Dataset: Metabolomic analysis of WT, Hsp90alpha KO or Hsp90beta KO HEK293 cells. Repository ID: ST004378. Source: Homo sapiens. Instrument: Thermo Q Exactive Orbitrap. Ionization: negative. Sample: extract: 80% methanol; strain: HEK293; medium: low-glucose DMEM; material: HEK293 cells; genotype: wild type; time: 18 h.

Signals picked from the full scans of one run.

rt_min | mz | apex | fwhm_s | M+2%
10.65 | 313.135 | 2.5e7 | 12 | 2
10.65 | 349.112 | 4.7e6 | 12 | 34
10.65 | 312.132 | 1.5e6 | 12 | -
10.65 | 189.079 | 1.4e6 | 12 | -
10.65 | 171.066 | 8.4e5 | 18 | -
10.65 | 165.040 | 7.9e5 | 26 | -
10.65 | 187.072 | 7.1e5 | 12 | -
10.65 | 134.895 | 6.4e5 | 29 | -
10.65 | 292.090 | 5.3e5 | 15 | -
10.67 | 307.115 | 1.2e7 | 14 | 2
10.67 | 343.091 | 2.1e6 | 13 | 32
10.67 | 132.946 | 8.8e5 | 26 | -
10.67 | 318.077 | 7.7e5 | 14 | -
10.67 | 720.070 | 4.0e5 | 18 | -
10.69 | 140.012 | 2.0e6 | 12 | -
10.71 | 104.035 | 4.0e7 | 11 | 1
10.71 | 107.045 | 3.1e6 | 12 | -
10.71 | 142.009 | 7.0e5 | 12 | -
10.77 | 276.085 | 5.3e6 | 10 | 1
10.77 | 174.088 | 4.2e6 | 12 | -
10.77 | 210.065 | 1.0e6 | 12 | 34
10.77 | 131.083 | 1.0e6 | 12 | -
10.77 | 152.030 | 5.7e5 | 10 | -
10.79 | 96.970 | 5.6e6 | 33 | -
10.79 | 305.045 | 3.2e6 | 21 | 5
10.79 | 270.065 | 2.5e6 | 10 | -
10.79 | 98.967 | 1.8e6 | 26 | -
10.79 | 231.099 | 4.3e5 | 21 | -
10.81 | 242.097 | 2.3e7 | 8 | 3
10.81 | 236.078 | 1.0e7 | 8 | 3
10.81 | 278.074 | 8.9e6 | 8 | 33
10.81 | 138.020 | 3.8e6 | 13 | -
10.81 | 272.054 | 3.7e6 | 8 | 33
10.81 | 118.042 | 2.6e6 | 8 | 3
10.81 | 116.035 | 1.6e6 | 12 | -
10.81 | 241.094 | 1.3e6 | 8 | -
10.81 | 198.108 | 5.4e5 | 8 | -
10.81 | 277.071 | 5.0e5 | 8 | -
10.83 | 346.056 | 8.0e6 | 14 | 9
10.83 | 89.024 | 4.5e6 | 31 | -
10.83 | 272.108 | 1.4e6 | 13 | -
10.83 | 75.009 | 6.9e5 | 49 | -
10.83 | 349.066 | 6.6e5 | 13 | -
10.83 | 328.115 | 6.3e5 | 12 | -
10.83 | 266.088 | 5.9e5 | 14 | -
10.85 | 351.073 | 1.9e6 | 14 | 4
10.85 | 292.080 | 8.9e5 | 13 | -
10.87 | 128.035 | 5.4e6 | 9 | -
10.87 | 78.959 | 5.4e5 | 6 | -
10.91 | 138.020 | 3.8e6 | 6 | -
10.91 | 121.030 | 5.4e5 | 6 | -
10.92 | 437.078 | 1.0e6 | 13 | 60
10.92 | 620.150 | 8.0e5 | 12 | 65
10.92 | 75.009 | 7.0e5 | 8 | -
10.92 | 584.170 | 6.2e5 | 12 | 39
10.92 | 254.012 | 5.2e5 | 15 | -
10.92 | 200.068 | 4.6e5 | 19 | -
10.92 | 256.009 | 4.0e5 | 15 | -
10.94 | 168.043 | 5.1e7 | 14 | 1
10.94 | 218.035 | 4.0e7 | 14 | 32
10.94 | 401.101 | 3.0e6 | 12 | 31
10.94 | 201.071 | 2.7e6 | 19 | -
10.94 | 74.025 | 1.0e6 | 27 | -
10.94 | 78.959 | 8.1e5 | 7 | -
10.96 | 242.080 | 7.0e7 | 14 | 1
10.96 | 228.064 | 3.1e6 | 13 | -
10.96 | 122.985 | 4.3e5 | 14 | -
10.98 | 425.146 | 1.2e6 | 11 | -
10.98 | 129.056 | 9.2e5 | 61 | -
11.00 | 138.020 | 3.8e6 | 7 | -
11.02 | 242.070 | 4.0e5 | 15 | -
11.04 | 489.143 | 3.4e6 | 13 | 4
11.04 | 154.027 | 2.2e6 | 15 | -
11.06 | 121.030 | 6.2e5 | 8 | -
11.08 | 272.089 | 9.2e5 | 16 | -
11.08 | 75.009 | 7.1e5 | 6 | -
11.08 | 112.999 | 6.2e5 | 76 | -
11.08 | 255.233 | 5.7e5 | 418 | -
11.10 | 306.076 | 1.7e8 | 15 | 4
11.10 | 796.241 | 9.6e5 | 13 | 16
11.10 | 247.032 | 5.0e5 | 16 | -
11.10 | 149.056 | 4.1e5 | 6 | -
11.12 | 613.166 | 1.8e6 | 12 | 12
11.14 | 141.017 | 1.6e6 | 28 | -
11.14 | 88.004 | 9.9e5 | 119 | -
11.16 | 75.009 | 6.9e5 | 11 | -
11.16 | 76.521 | 5.2e5 | 15 | -
11.18 | 152.002 | 9.0e5 | 5 | -
11.22 | 329.112 | 2.8e6 | 14 | 12
11.22 | 102.056 | 1.3e6 | 6 | -
11.24 | 146.037 | 4.4e5 | 15 | -
11.24 | 145.999 | 3.8e5 | 12 | -
11.26 | 157.123 | 5.0e5 | 420 | -
11.28 | 146.046 | 3.6e8 | 14 | 11
11.28 | 128.035 | 1.9e7 | 21 | 9
11.28 | 150.059 | 2.0e6 | 13 | -
11.28 | 147.043 | 1.5e6 | 13 | 15
11.28 | 599.167 | 1.5e6 | 14 | -
11.28 | 102.056 | 1.4e6 | 8 | -
11.28 | 293.099 | 7.3e5 | 13 | 28
11.30 | 89.024 | 3.9e6 | 9 | -
11.30 | 168.025 | 1.4e6 | 13 | -
11.30 | 314.119 | 8.4e5 | 11 | -
11.30 | 308.098 | 4.7e5 | 11 | -
11.32 | 152.002 | 6.8e6 | 14 | 5
11.32 | 166.018 | 7.5e5 | 14 | -
11.34 | 292.080 | 2.6e7 | 14 | 5
11.34 | 286.060 | 1.2e7 | 14 | 5
11.34 | 291.077 | 1.5e6 | 14 | -
11.34 | 315.081 | 1.2e6 | 18 | -
11.34 | 160.061 | 1.2e6 | 6 | -
11.34 | 593.147 | 6.7e5 | 15 | -
11.34 | 475.146 | 6.0e5 | 13 | -
11.35 | 115.040 | 8.3e5 | 24 | -
11.37 | 177.040 | 1.5e6 | 63 | -
11.37 | 116.072 | 7.7e5 | 61 | -
11.37 | 75.009 | 6.8e5 | 6 | -
11.37 | 155.002 | 5.0e5 | 32 | -
11.39 | 130.087 | 1.2e6 | 56 | -
11.41 | 133.034 | 1.7e6 | 5 | -
11.41 | 160.061 | 1.4e6 | 9 | 4
11.41 | 252.000 | 3.8e5 | 20 | -
11.41 | 135.040 | 3.8e5 | 4 | -
11.43 | 101.024 | 8.6e5 | 57 | -
11.45 | 119.035 | 6.9e6 | 56 | -
11.45 | 89.024 | 3.9e6 | 17 | -
11.47 | 382.550 | 5.4e5 | 18 | -
11.51 | 247.032 | 3.8e5 | 15 | -
11.53 | 132.030 | 7.3e7 | 13 | 7
11.53 | 302.099 | 1.9e6 | 13 | 4
11.53 | 218.067 | 1.1e6 | 12 | 5
11.53 | 88.040 | 1.1e6 | 28 | -
11.53 | 275.089 | 6.4e5 | 12 | -
11.53 | 114.020 | 6.4e5 | 37 | -
11.53 | 301.065 | 6.3e5 | 14 | 23
11.53 | 267.072 | 4.2e5 | 14 | -
11.55 | 135.040 | 1.8e6 | 13 | -
11.55 | 115.004 | 7.0e5 | 10 | -
11.57 | 161.046 | 1.2e6 | 7 | -
11.59 | 138.020 | 4.5e6 | 54 | -
11.59 | 110.985 | 5.7e5 | 12 | -
11.61 | 239.077 | 1.1e8 | 14 | 2
11.61 | 179.056 | 6.1e7 | 14 | 1
11.61 | 231.062 | 8.4e6 | 12 | 4
11.61 | 225.062 | 4.0e6 | 14 | 2
11.61 | 101.024 | 8.0e5 | 6 | -
11.61 | 291.049 | 7.9e5 | 8 | -
11.61 | 328.058 | 6.0e5 | 44 | -
11.61 | 217.083 | 5.9e5 | 11 | -
11.63 | 215.033 | 3.3e7 | 16 | 34
11.63 | 247.093 | 7.5e5 | 11 | 4
11.63 | 155.002 | 5.5e5 | 21 | -
11.65 | 115.040 | 7.9e5 | 5 | -
11.65 | 204.004 | 5.6e5 | 26 | -
11.67 | 188.056 | 3.0e7 | 12 | 5
11.67 | 261.073 | 6.6e6 | 13 | 16
11.67 | 300.049 | 1.8e6 | 12 | 3
11.67 | 177.040 | 1.6e6 | 48 | -
11.67 | 144.067 | 4.9e5 | 14 | -
11.69 | 141.017 | 2.5e6 | 53 | -
11.69 | 243.062 | 8.1e5 | 12 | -
11.69 | 145.051 | 7.0e5 | 22 | -
11.69 | 468.129 | 4.7e5 | 31 | -
11.69 | 170.046 | 4.3e5 | 13 | -
11.71 | 101.024 | 7.8e5 | 8 | -
11.71 | 144.030 | 3.9e5 | 16 | -
11.73 | 162.041 | 1.1e6 | 14 | -
11.77 | 308.099 | 9.3e5 | 11 | 14
11.79 | 314.119 | 1.8e6 | 12 | 12
11.79 | 237.055 | 8.8e5 | 13 | 6
11.81 | 233.078 | 7.1e5 | 10 | -
11.81 | 258.038 | 7.0e5 | 11 | -
11.81 | 207.045 | 4.5e5 | 12 | -
11.83 | 243.042 | 6.9e5 | 10 | -
11.85 | 221.060 | 2.3e7 | 12 | 4
11.85 | 396.084 | 1.8e6 | 7 | 3
11.85 | 393.074 | 9.3e5 | 7 | 10
11.85 | 224.070 | 4.2e5 | 12 | -
11.87 | 174.017 | 5.4e6 | 11 | -
11.87 | 171.007 | 2.9e6 | 11 | 8
11.89 | 101.024 | 8.1e5 | 5 | -
11.91 | 432.096 | 1.2e6 | 12 | 5
11.91 | 385.052 | 4.6e5 | 8 | -
11.93 | 349.065 | 1.1e6 | 8 | 9
11.93 | 346.054 | 6.6e5 | 10 | 12
11.95 | 174.048 | 4.8e5 | 14 | -
11.97 | 78.959 | 5.2e6 | 12 | -
11.97 | 130.087 | 1.1e6 | 44 | -
11.97 | 75.009 | 7.4e5 | 31 | -
11.97 | 210.039 | 4.9e5 | 7 | -
11.99 | 174.041 | 8.0e7 | 13 | 3
11.99 | 632.106 | 1.9e6 | 12 | 5
11.99 | 130.051 | 1.6e6 | 14 | 3
11.99 | 474.149 | 1.1e6 | 31 | -
11.99 | 114.020 | 7.4e5 | 12 | -
11.99 | 385.077 | 6.4e5 | 11 | -
11.99 | 273.038 | 4.4e5 | 13 | 25
12.01 | 210.029 | 8.4e7 | 12 | 1
12.01 | 96.970 | 1.1e7 | 10 | -
12.01 | 421.064 | 8.1e6 | 11 | 2
